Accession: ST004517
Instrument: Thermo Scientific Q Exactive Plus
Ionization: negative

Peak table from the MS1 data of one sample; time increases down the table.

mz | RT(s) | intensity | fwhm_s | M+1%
570.312 | 686 | 1.3e5 | 4 | -
508.328 | 687 | 1.1e6 | 3 | 31
445.115 | 687 | 9.8e5 | 3 | 25
497.349 | 687 | 7.4e5 | 3 | 31
239.093 | 687 | 6.4e5 | 3 | 12
471.243 | 687 | 2.7e5 | 2 | 27
515.306 | 687 | 2.6e5 | 3 | 29
399.222 | 687 | 1.6e5 | 4 | 24
510.254 | 687 | 1.1e5 | 4 | -
610.361 | 688 | 1.6e5 | 3 | 36
555.313 | 688 | 1.4e5 | 2 | 37
467.266 | 689 | 3.8e5 | 3 | 31
521.397 | 689 | 1.2e5 | 2 | 35
359.162 | 689 | 9.6e4 | 3 | -
567.319 | 689 | 2.3e5 | 3 | 29
525.290 | 689 | 1.1e5 | 3 | 33
569.334 | 690 | 7.8e5 | 3 | 34
146.966 | 690 | 7.4e5 | 9 | -
483.207 | 690 | 3.1e5 | 3 | 30
552.137 | 690 | 1.1e5 | 3 | 28
527.324 | 690 | 1.1e5 | 3 | -
529.285 | 691 | 2.5e5 | 4 | 27
489.141 | 692 | 4.9e5 | 3 | 24
572.327 | 692 | 1.9e5 | 3 | -
479.302 | 692 | 9.9e4 | 6 | -
301.156 | 692 | 8.2e5 | 3 | 17
513.344 | 692 | 8.1e5 | 3 | 31
464.302 | 692 | 7.5e5 | 3 | -
497.349 | 692 | 6.4e5 | 3 | 30
403.249 | 692 | 3.3e5 | 3 | 23
497.313 | 692 | 2.5e5 | 3 | 14
449.255 | 692 | 2.4e5 | 3 | 27
423.287 | 692 | 1.7e5 | 3 | -
298.145 | 693 | 5.6e5 | 3 | 19
621.295 | 693 | 2.1e5 | 3 | 33
420.243 | 693 | 2.0e5 | 3 | 20
440.212 | 693 | 1.2e5 | 3 | 25
448.307 | 693 | 1.1e6 | 3 | 31
425.201 | 693 | 5.4e5 | 5 | 25
478.318 | 693 | 1.4e5 | 2 | 37
359.162 | 693 | 9.6e4 | 2 | -
537.215 | 694 | 1.9e5 | 3 | 28
459.094 | 694 | 4.7e5 | 3 | 25
462.323 | 694 | 2.7e5 | 3 | 30
324.219 | 694 | 2.2e5 | 3 | 20
216.877 | 694 | 1.5e5 | 24 | -
399.222 | 694 | 1.4e5 | 3 | -
599.252 | 694 | 1.4e5 | 3 | -
539.306 | 694 | 1.3e5 | 3 | 33
241.899 | 694 | 1.2e5 | 7 | -
287.223 | 694 | 1.1e5 | 5 | 18
452.302 | 695 | 6.1e5 | 3 | -
214.880 | 695 | 4.6e5 | 16 | -
533.167 | 695 | 4.1e5 | 3 | 30
503.120 | 695 | 2.8e5 | 3 | 31
413.201 | 695 | 2.7e5 | 3 | 20
511.274 | 696 | 4.5e5 | 6 | 27
523.329 | 696 | 2.2e5 | 3 | 33
621.274 | 696 | 1.2e5 | 3 | 43
447.276 | 696 | 1.1e5 | 3 | -
551.306 | 696 | 9.2e5 | 4 | 33
465.323 | 696 | 4.4e5 | 4 | -
229.145 | 696 | 4.2e5 | 4 | 13
101.981 | 696 | 3.3e5 | 16 | -
610.361 | 696 | 1.1e5 | 3 | -
593.152 | 696 | 1.1e5 | 6 | 34
301.156 | 697 | 8.4e5 | 3 | 19
490.355 | 697 | 3.6e5 | 3 | 28
549.126 | 697 | 1.5e5 | 5 | -
515.305 | 698 | 1.1e6 | 5 | 33
561.319 | 698 | 6.0e5 | 3 | 33
577.193 | 698 | 3.8e5 | 3 | 35
436.307 | 698 | 3.6e5 | 3 | -
443.257 | 699 | 6.7e5 | 3 | 30
553.211 | 699 | 4.0e5 | 4 | 31
279.161 | 699 | 4.0e5 | 4 | 22
667.364 | 699 | 3.7e5 | 3 | -
545.280 | 699 | 3.5e5 | 4 | 42
879.581 | 699 | 3.4e5 | 3 | -
427.216 | 699 | 3.3e5 | 3 | 26
347.244 | 699 | 2.2e5 | 4 | 30
507.205 | 699 | 2.0e5 | 4 | 29
492.259 | 699 | 1.9e5 | 3 | -
514.278 | 699 | 9.7e4 | 5 | -
146.966 | 699 | 1.0e6 | 14 | -
624.339 | 699 | 3.8e5 | 2 | -
547.146 | 699 | 3.1e5 | 3 | 29
571.295 | 699 | 2.9e5 | 4 | 40
497.295 | 699 | 2.5e5 | 6 | -
442.281 | 699 | 1.4e5 | 5 | 25
411.239 | 699 | 1.3e5 | 3 | -
599.252 | 699 | 1.1e5 | 4 | -
487.237 | 699 | 1.1e5 | 4 | -
359.190 | 699 | 1.1e5 | 4 | -
513.344 | 700 | 1.1e6 | 5 | 29
307.119 | 700 | 5.1e5 | 3 | 16
405.265 | 700 | 4.2e5 | 7 | 25
621.220 | 700 | 3.3e5 | 3 | -
621.294 | 700 | 1.9e5 | 6 | 38
637.178 | 700 | 1.3e5 | 3 | -
452.275 | 700 | 1.1e5 | 9 | -
423.276 | 701 | 1.1e6 | 3 | 25
465.323 | 701 | 7.3e5 | 4 | 29
945.508 | 701 | 4.6e5 | 3 | 55
589.304 | 701 | 2.6e5 | 3 | 36
413.201 | 701 | 1.9e5 | 4 | -
469.281 | 701 | 1.3e5 | 5 | -
527.306 | 701 | 1.3e5 | 5 | 25
518.313 | 701 | 1.0e5 | 3 | -
665.246 | 702 | 2.5e5 | 3 | 38
591.173 | 702 | 2.5e5 | 4 | 34
439.271 | 702 | 4.2e5 | 3 | 26
485.222 | 702 | 3.7e5 | 3 | 28
571.209 | 702 | 3.7e5 | 4 | 33
287.093 | 702 | 2.3e5 | 3 | -
299.166 | 702 | 1.2e5 | 3 | -
681.205 | 702 | 1.2e5 | 4 | 33
555.319 | 703 | 2.5e5 | 3 | -
497.313 | 703 | 2.2e5 | 2 | -
709.272 | 703 | 2.1e5 | 2 | 37
257.176 | 703 | 1.1e5 | 3 | -
755.300 | 704 | 1.1e6 | 3 | 39
529.285 | 704 | 8.2e5 | 6 | 30
497.349 | 704 | 7.2e5 | 5 | 32
419.208 | 704 | 3.0e5 | 3 | 29
635.199 | 704 | 2.3e5 | 3 | 33
411.149 | 704 | 1.9e5 | 3 | 23
478.318 | 704 | 1.3e5 | 2 | -
479.302 | 704 | 1.3e5 | 3 | -
101.981 | 704 | 3.4e5 | 8 | -
753.320 | 704 | 1.8e5 | 2 | 46
185.950 | 704 | 1.4e5 | 8 | -
957.545 | 704 | 1.4e5 | 5 | 56
725.231 | 704 | 1.3e5 | 3 | 42
207.919 | 704 | 1.2e5 | 5 | -
258.916 | 704 | 9.6e4 | 6 | -
799.327 | 705 | 8.5e5 | 3 | 43
317.234 | 705 | 2.2e5 | 2 | -
539.269 | 705 | 1.2e5 | 7 | -
463.307 | 705 | 7.9e5 | 3 | 30
495.333 | 705 | 4.9e5 | 3 | 31
525.254 | 705 | 2.5e5 | 4 | 29
797.348 | 705 | 1.6e5 | 4 | 43
221.082 | 705 | 1.3e5 | 4 | -
769.279 | 705 | 1.0e5 | 4 | 45
843.379 | 706 | 6.8e5 | 3 | 47
515.270 | 706 | 4.7e5 | 2 | 24
289.071 | 706 | 4.4e5 | 4 | 12
565.285 | 706 | 4.4e5 | 3 | 25
679.225 | 706 | 2.8e5 | 3 | 38
97.439 | 706 | 2.7e5 | 4 | -
841.633 | 706 | 2.5e5 | 2 | -
341.197 | 706 | 2.3e5 | 3 | -
413.201 | 706 | 1.8e5 | 3 | -
627.376 | 706 | 1.6e5 | 4 | 38
841.398 | 706 | 1.4e5 | 3 | -
495.297 | 706 | 1.2e5 | 6 | -
499.275 | 706 | 1.0e5 | 3 | -
424.217 | 706 | 1.0e5 | 4 | -
116.929 | 707 | 1.1e6 | 3 | -
427.216 | 707 | 1.1e6 | 4 | 19
505.190 | 707 | 6.4e5 | 3 | 31
329.234 | 707 | 5.9e5 | 6 | -
887.407 | 707 | 5.3e5 | 4 | 44
490.244 | 707 | 5.0e5 | 3 | 35
90.172 | 707 | 4.1e5 | 3 | -
539.324 | 707 | 3.5e5 | 3 | 27
84.009 | 707 | 3.3e5 | 4 | -
723.251 | 707 | 2.7e5 | 3 | 35
101.318 | 707 | 2.1e5 | 3 | -
112.819 | 707 | 1.8e5 | 3 | -
512.263 | 707 | 1.8e5 | 4 | 41
865.505 | 707 | 1.7e5 | 3 | -
469.318 | 707 | 1.6e5 | 2 | -
800.448 | 707 | 1.5e5 | 3 | -
84.008 | 707 | 1.3e5 | 4 | -
553.285 | 707 | 1.3e5 | 4 | -
911.515 | 707 | 1.2e5 | 3 | -
546.193 | 707 | 1.2e5 | 3 | -
467.212 | 707 | 1.1e5 | 3 | -
573.311 | 707 | 1.1e5 | 6 | -
97.440 | 707 | 9.6e4 | 4 | -
931.436 | 708 | 6.2e5 | 3 | 47
537.326 | 708 | 3.5e5 | 3 | -
767.300 | 708 | 1.6e5 | 4 | 50
390.213 | 708 | 1.1e5 | 5 | -
655.407 | 708 | 1.1e5 | 4 | -
987.557 | 708 | 1.1e6 | 4 | 56
941.549 | 708 | 1.0e6 | 4 | 53
519.345 | 708 | 9.1e5 | 2 | -
975.447 | 708 | 4.2e5 | 3 | -
551.196 | 708 | 3.3e5 | 6 | 28
167.144 | 708 | 3.1e5 | 3 | -
478.318 | 708 | 2.3e5 | 3 | 39
523.274 | 708 | 2.3e5 | 4 | 22
229.145 | 708 | 1.9e5 | 6 | -
401.128 | 708 | 1.4e5 | 4 | -
540.275 | 708 | 1.4e5 | 4 | 33
575.335 | 708 | 1.3e5 | 2 | -
509.258 | 708 | 1.1e5 | 7 | -
403.250 | 709 | 8.0e5 | 3 | 27
359.190 | 709 | 7.5e5 | 4 | 19
524.343 | 709 | 6.5e5 | 3 | 38
1019.475 | 709 | 3.5e5 | 4 | 50
349.260 | 709 | 2.8e5 | 2 | -
511.274 | 709 | 2.8e5 | 5 | 26
527.270 | 709 | 2.1e5 | 5 | 29
454.228 | 709 | 1.4e5 | 3 | -
811.328 | 709 | 1.2e5 | 4 | -
454.291 | 710 | 6.4e5 | 5 | -
570.344 | 710 | 3.3e5 | 3 | 39
1063.503 | 710 | 2.9e5 | 3 | 55
1107.509 | 710 | 2.9e5 | 3 | 54
462.323 | 710 | 2.1e5 | 3 | -
855.380 | 710 | 1.2e5 | 5 | 40
469.227 | 711 | 7.7e5 | 3 | 25
315.064 | 711 | 5.5e5 | 3 | -
327.218 | 711 | 4.6e5 | 4 | 20
483.334 | 711 | 4.2e5 | 3 | 33
449.255 | 711 | 4.2e5 | 5 | 26
380.191 | 711 | 3.0e5 | 2 | 19
1151.537 | 711 | 1.8e5 | 4 | 75
400.081 | 711 | 1.3e5 | 3 | -
899.409 | 711 | 1.0e5 | 4 | -
495.334 | 712 | 9.6e5 | 4 | 29
187.134 | 712 | 2.1e5 | 3 | -
313.072 | 712 | 2.0e5 | 2 | -
568.332 | 712 | 1.6e5 | 3 | 41
307.192 | 712 | 1.3e5 | 2 | -
1195.565 | 712 | 1.2e5 | 4 | 65
418.214 | 713 | 9.2e5 | 4 | 27
554.349 | 713 | 3.7e5 | 3 | 46
481.239 | 713 | 2.9e5 | 3 | -
535.274 | 713 | 2.6e5 | 3 | 29
425.165 | 713 | 1.7e5 | 4 | -
559.331 | 713 | 1.6e5 | 6 | 33
345.171 | 713 | 1.6e5 | 3 | -
423.276 | 713 | 1.6e5 | 3 | -
513.290 | 713 | 1.2e6 | 3 | 29
408.297 | 713 | 7.8e5 | 3 | 22
452.323 | 713 | 5.0e5 | 3 | 24
599.252 | 713 | 4.5e5 | 3 | 35
301.120 | 713 | 2.8e5 | 3 | -
397.206 | 713 | 2.7e5 | 3 | 23
465.323 | 713 | 1.2e5 | 10 | -
473.110 | 713 | 1.1e5 | 3 | -
349.260 | 714 | 2.3e5 | 3 | -
124.002 | 714 | 2.2e5 | 6 | -
449.201 | 714 | 2.1e5 | 4 | 25
399.185 | 714 | 1.9e5 | 4 | 22
437.291 | 714 | 1.9e5 | 3 | 24
327.266 | 714 | 1.7e5 | 2 | -
359.190 | 715 | 1.2e6 | 3 | 20
553.321 | 715 | 9.0e5 | 4 | -
290.198 | 715 | 1.5e5 | 7 | 14
331.249 | 715 | 1.5e5 | 3 | -
525.290 | 715 | 1.1e5 | 4 | -
589.332 | 715 | 2.8e5 | 2 | 37
515.306 | 716 | 5.2e5 | 3 | 32
422.259 | 716 | 2.9e5 | 2 | 21
550.322 | 716 | 1.9e5 | 2 | -
197.808 | 716 | 1.6e5 | 8 | -
241.899 | 716 | 1.1e5 | 2 | -
195.811 | 716 | 1.1e5 | 8 | -
539.231 | 717 | 3.5e5 | 3 | 31
299.166 | 717 | 1.1e5 | 3 | -
911.555 | 717 | 4.7e5 | 3 | 50
957.545 | 717 | 2.9e5 | 3 | 51
427.216 | 717 | 9.8e4 | 4 | -
190.929 | 718 | 9.9e5 | 23 | 3
404.277 | 718 | 3.7e5 | 3 | -
483.334 | 718 | 3.5e5 | 3 | 34
426.298 | 718 | 3.4e5 | 3 | -
193.087 | 718 | 2.2e5 | 3 | -
463.308 | 718 | 1.9e5 | 5 | -
84.991 | 718 | 1.6e5 | 20 | -
102.949 | 718 | 1.3e5 | 24 | -
129.976 | 718 | 1.1e5 | 22 | -
349.203 | 718 | 1.0e5 | 4 | -
313.239 | 719 | 2.4e5 | 3 | 19
529.284 | 719 | 1.7e5 | 5 | -
749.591 | 719 | 1.4e5 | 3 | -
475.268 | 720 | 1.1e6 | 3 | 28
187.861 | 720 | 9.6e5 | 15 | 3
492.297 | 720 | 8.3e5 | 3 | 32
481.318 | 720 | 7.8e5 | 4 | 25
413.164 | 720 | 7.4e5 | 3 | 24
470.276 | 720 | 5.2e5 | 3 | -
160.842 | 720 | 4.7e5 | 15 | -
162.839 | 720 | 4.6e5 | 15 | -
553.211 | 720 | 3.6e5 | 3 | 32
531.300 | 720 | 3.2e5 | 4 | 31
611.381 | 720 | 2.7e5 | 3 | -
443.257 | 720 | 2.3e5 | 4 | -
213.150 | 720 | 2.1e5 | 3 | -
309.208 | 720 | 2.0e5 | 4 | -
141.868 | 720 | 1.7e5 | 31 | -
541.321 | 720 | 1.6e5 | 4 | 28
164.836 | 720 | 1.6e5 | 17 | -
243.160 | 720 | 1.3e5 | 3 | -
813.577 | 720 | 1.2e5 | 3 | -
492.259 | 720 | 1.1e5 | 3 | -
143.865 | 720 | 1.1e5 | 31 | -
539.324 | 720 | 1.1e5 | 3 | -
191.855 | 720 | 1.0e5 | 30 | -
590.247 | 720 | 9.4e4 | 8 | 27
513.290 | 721 | 1.1e6 | 6 | 28
511.274 | 721 | 8.7e5 | 4 | 32
461.291 | 721 | 6.3e5 | 3 | 31
499.238 | 721 | 3.4e5 | 3 | 26
447.135 | 721 | 2.6e5 | 4 | -
619.278 | 721 | 2.2e5 | 3 | 38
490.354 | 721 | 1.7e5 | 3 | -
315.182 | 721 | 1.6e5 | 6 | -
155.874 | 721 | 1.6e5 | 12 | -
397.206 | 721 | 1.1e5 | 5 | -
425.201 | 722 | 6.6e5 | 3 | -
101.981 | 722 | 6.0e5 | 13 | -
393.265 | 722 | 1.6e5 | 3 | -
567.319 | 722 | 1.3e5 | 4 | -
239.060 | 722 | 3.1e5 | 3 | -
300.255 | 722 | 2.3e5 | 2 | -
525.254 | 722 | 2.1e5 | 3 | -
483.255 | 722 | 2.0e5 | 2 | -
506.313 | 722 | 1.9e5 | 3 | -
298.145 | 722 | 1.6e5 | 3 | -
479.302 | 722 | 1.3e5 | 3 | -
334.260 | 723 | 5.6e5 | 3 | 19
294.620 | 724 | 6.8e5 | 14 | 31
495.297 | 724 | 5.2e5 | 3 | 30
449.327 | 724 | 3.7e5 | 3 | 32
551.305 | 724 | 1.9e5 | 3 | 39
517.280 | 724 | 1.0e5 | 4 | -
553.339 | 724 | 1.1e6 | 3 | 34
465.323 | 724 | 7.1e5 | 3 | 26
243.161 | 724 | 4.4e5 | 3 | 12
499.311 | 724 | 4.4e5 | 3 | -
765.466 | 724 | 3.1e5 | 3 | 50
374.292 | 724 | 1.5e5 | 3 | -
325.203 | 724 | 1.4e5 | 11 | -
328.163 | 724 | 1.4e5 | 4 | 35
522.345 | 725 | 1.1e6 | 3 | 33
146.939 | 725 | 5.8e5 | 24 | -
500.325 | 725 | 4.1e5 | 2 | 30
551.322 | 725 | 2.8e5 | 3 | 30
311.223 | 725 | 2.4e5 | 15 | 21
473.305 | 725 | 2.0e5 | 2 | -
185.950 | 725 | 1.6e5 | 20 | -
499.274 | 725 | 1.5e5 | 4 | 31
168.987 | 725 | 1.3e5 | 13 | -
191.008 | 725 | 1.0e5 | 13 | -
319.156 | 725 | 1.0e5 | 2 | -
331.250 | 725 | 1.0e5 | 4 | -
651.412 | 726 | 4.4e5 | 4 | 38
488.339 | 726 | 3.1e5 | 3 | 31
258.916 | 726 | 1.2e5 | 20 | -
315.064 | 726 | 9.5e4 | 3 | -
509.259 | 727 | 4.8e5 | 4 | 30
259.192 | 727 | 3.5e5 | 6 | 19
213.150 | 727 | 2.5e5 | 4 | -
383.072 | 727 | 1.8e5 | 3 | -
581.242 | 727 | 1.3e5 | 3 | -
389.270 | 727 | 4.7e5 | 3 | 25
414.179 | 727 | 4.0e5 | 4 | 24
300.201 | 727 | 2.0e5 | 3 | 24
291.161 | 727 | 1.6e5 | 2 | -
457.258 | 727 | 1.3e5 | 3 | -
583.350 | 728 | 1.1e6 | 3 | 37
497.349 | 728 | 8.2e5 | 3 | -
537.344 | 728 | 6.7e5 | 3 | 32
451.217 | 728 | 6.2e5 | 5 | 26
483.255 | 728 | 3.8e5 | 3 | -
513.254 | 728 | 2.7e5 | 9 | 27
454.236 | 728 | 2.0e5 | 4 | -
449.162 | 728 | 1.9e5 | 4 | -
253.145 | 728 | 1.6e5 | 5 | -
192.929 | 728 | 9.8e4 | 24 | -
146.966 | 729 | 1.2e6 | 5 | -
463.307 | 729 | 8.8e5 | 3 | 27
535.365 | 729 | 7.4e5 | 3 | 35
223.134 | 729 | 3.5e5 | 4 | 16
545.316 | 729 | 2.6e5 | 6 | 36
214.880 | 729 | 2.1e5 | 7 | -
285.208 | 729 | 1.5e5 | 4 | -
571.295 | 729 | 1.5e5 | 6 | 35
343.249 | 729 | 1.2e5 | 4 | -
583.293 | 730 | 2.5e5 | 3 | -
255.161 | 730 | 2.1e5 | 3 | -
309.208 | 730 | 1.6e5 | 4 | -
329.234 | 730 | 7.2e5 | 3 | 19
539.269 | 730 | 3.2e5 | 4 | 36
611.380 | 730 | 2.4e5 | 4 | 37
651.369 | 730 | 2.2e5 | 2 | -
499.237 | 730 | 2.0e5 | 14 | 25
445.296 | 730 | 1.4e5 | 3 | -
267.161 | 730 | 1.1e5 | 3 | -
450.233 | 730 | 9.7e4 | 3 | -
306.175 | 731 | 8.7e5 | 3 | -
857.666 | 731 | 7.0e5 | 3 | -
537.216 | 731 | 5.4e5 | 4 | -
